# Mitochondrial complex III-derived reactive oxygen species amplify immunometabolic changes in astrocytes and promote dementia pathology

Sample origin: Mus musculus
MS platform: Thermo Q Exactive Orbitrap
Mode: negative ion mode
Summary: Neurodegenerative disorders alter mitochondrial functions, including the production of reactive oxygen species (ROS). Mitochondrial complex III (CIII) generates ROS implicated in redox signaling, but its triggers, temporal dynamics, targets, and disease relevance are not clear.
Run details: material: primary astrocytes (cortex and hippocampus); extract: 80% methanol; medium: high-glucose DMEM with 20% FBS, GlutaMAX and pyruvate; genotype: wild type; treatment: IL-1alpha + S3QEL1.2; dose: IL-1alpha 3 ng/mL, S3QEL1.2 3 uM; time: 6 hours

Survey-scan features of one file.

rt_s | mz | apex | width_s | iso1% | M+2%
701 | 215.067 | 3.8e4 | 11 | - | -
701 | 122.033 | 3.5e4 | 25 | - | -
701 | 87.045 | 2.9e4 | 7 | - | -
702 | 143.976 | 1.3e5 | 14 | - | -
702 | 94.981 | 9.9e4 | 57 | - | -
702 | 265.067 | 8.3e4 | 11 | - | -
702 | 115.921 | 7.5e4 | 13 | - | -
702 | 399.029 | 5.7e4 | 8 | - | -
702 | 191.986 | 5.3e4 | 16 | - | -
702 | 363.981 | 4.4e4 | 8 | - | -
702 | 421.011 | 3.9e4 | 10 | - | -
702 | 866.351 | 3.8e4 | 11 | - | -
702 | 253.093 | 3.6e4 | 5 | - | -
702 | 420.074 | 3.6e4 | 6 | - | -
703 | 266.940 | 3.0e5 | 17 | - | -
703 | 154.012 | 2.0e5 | 16 | - | -
703 | 305.995 | 1.2e5 | 17 | - | -
703 | 309.031 | 1.1e5 | 11 | - | -
703 | 309.019 | 8.0e4 | 10 | - | -
703 | 217.008 | 6.0e4 | 12 | - | -
703 | 429.059 | 5.3e4 | 10 | - | -
703 | 289.053 | 4.8e4 | 7 | - | -
703 | 429.123 | 4.0e4 | 7 | - | -
703 | 138.056 | 3.6e4 | 7 | - | -
704 | 121.029 | 3.7e5 | 402 | - | -
704 | 145.051 | 2.1e5 | 104 | - | -
704 | 214.033 | 1.4e5 | 15 | - | -
704 | 407.010 | 1.1e5 | 11 | - | -
704 | 213.017 | 7.5e4 | 16 | - | -
704 | 241.011 | 6.6e4 | 15 | - | -
704 | 380.077 | 5.6e4 | 10 | - | -
704 | 636.198 | 4.1e4 | 12 | - | -
704 | 344.917 | 3.7e4 | 11 | - | -
706 | 189.989 | 1.6e5 | 17 | - | -
706 | 214.021 | 1.3e5 | 18 | - | -
706 | 548.149 | 5.4e4 | 7 | - | -
706 | 142.014 | 3.9e4 | 7 | - | -
706 | 137.003 | 3.6e4 | 39 | - | -
706 | 273.971 | 3.5e4 | 10 | - | -
706 | 189.962 | 3.3e4 | 13 | - | -
706 | 130.015 | 3.1e4 | 11 | - | -
706 | 185.118 | 2.8e4 | 11 | - | -
707 | 428.057 | 2.8e5 | 11 | - | -
707 | 243.062 | 1.4e5 | 12 | - | -
707 | 248.077 | 1.2e5 | 15 | - | -
707 | 157.050 | 1.0e5 | 27 | - | -
707 | 272.883 | 8.9e4 | 44 | - | -
707 | 112.004 | 8.9e4 | 57 | - | -
707 | 211.971 | 4.5e4 | 11 | - | -
707 | 167.046 | 4.3e4 | 22 | - | -
707 | 450.038 | 3.9e4 | 7 | - | -
708 | 580.121 | 2.5e5 | 13 | 23 | -
708 | 185.057 | 1.8e5 | 13 | - | -
708 | 317.060 | 1.7e5 | 11 | - | -
708 | 195.906 | 1.2e5 | 39 | - | -
708 | 372.963 | 1.0e5 | 11 | - | -
708 | 273.018 | 7.0e4 | 12 | - | -
708 | 192.988 | 4.9e4 | 12 | - | -
708 | 602.103 | 4.6e4 | 10 | - | -
708 | 157.062 | 4.4e4 | 19 | - | -
709 | 547.083 | 1.8e5 | 10 | 20 | -
709 | 330.997 | 1.0e5 | 10 | - | -
709 | 449.092 | 9.5e4 | 8 | - | -
709 | 569.065 | 8.6e4 | 8 | - | -
709 | 458.068 | 8.5e4 | 7 | - | -
709 | 371.015 | 8.3e4 | 10 | - | -
709 | 246.062 | 7.3e4 | 13 | - | -
709 | 390.071 | 6.8e4 | 12 | - | -
709 | 202.029 | 4.6e4 | 19 | - | -
709 | 162.031 | 4.2e4 | 18 | - | -
709 | 225.049 | 3.9e4 | 7 | - | -
709 | 199.007 | 3.2e4 | 19 | - | -
709 | 89.036 | 3.0e4 | 8 | - | -
710 | 175.047 | 2.9e5 | 13 | - | -
710 | 343.991 | 2.8e5 | 16 | - | -
710 | 203.023 | 2.1e5 | 78 | - | -
710 | 265.018 | 2.0e5 | 13 | - | -
710 | 355.041 | 1.6e5 | 11 | - | -
710 | 132.040 | 1.5e5 | 24 | - | -
710 | 110.025 | 1.0e5 | 92 | - | -
710 | 236.015 | 9.8e4 | 12 | - | -
710 | 392.997 | 9.8e4 | 11 | - | -
710 | 184.022 | 9.4e4 | 12 | - | -
710 | 444.071 | 8.4e4 | 10 | - | -
710 | 115.015 | 8.4e4 | 105 | - | -
710 | 447.003 | 6.5e4 | 11 | - | -
710 | 171.103 | 6.2e4 | 59 | - | -
710 | 162.035 | 5.9e4 | 9 | - | -
710 | 106.041 | 5.8e4 | 6 | - | -
710 | 461.085 | 5.4e4 | 8 | - | -
710 | 260.017 | 4.6e4 | 10 | - | -
710 | 178.978 | 4.0e4 | 35 | - | -
710 | 195.041 | 4.0e4 | 13 | - | -
710 | 383.102 | 3.5e4 | 7 | - | -
710 | 251.052 | 3.4e4 | 10 | - | -
710 | 136.048 | 3.4e4 | 40 | - | -
712 | 116.972 | 1.2e5 | 20 | - | -
712 | 295.031 | 1.0e5 | 11 | - | -
712 | 342.995 | 8.4e4 | 15 | - | -
712 | 136.991 | 7.3e4 | 77 | - | -
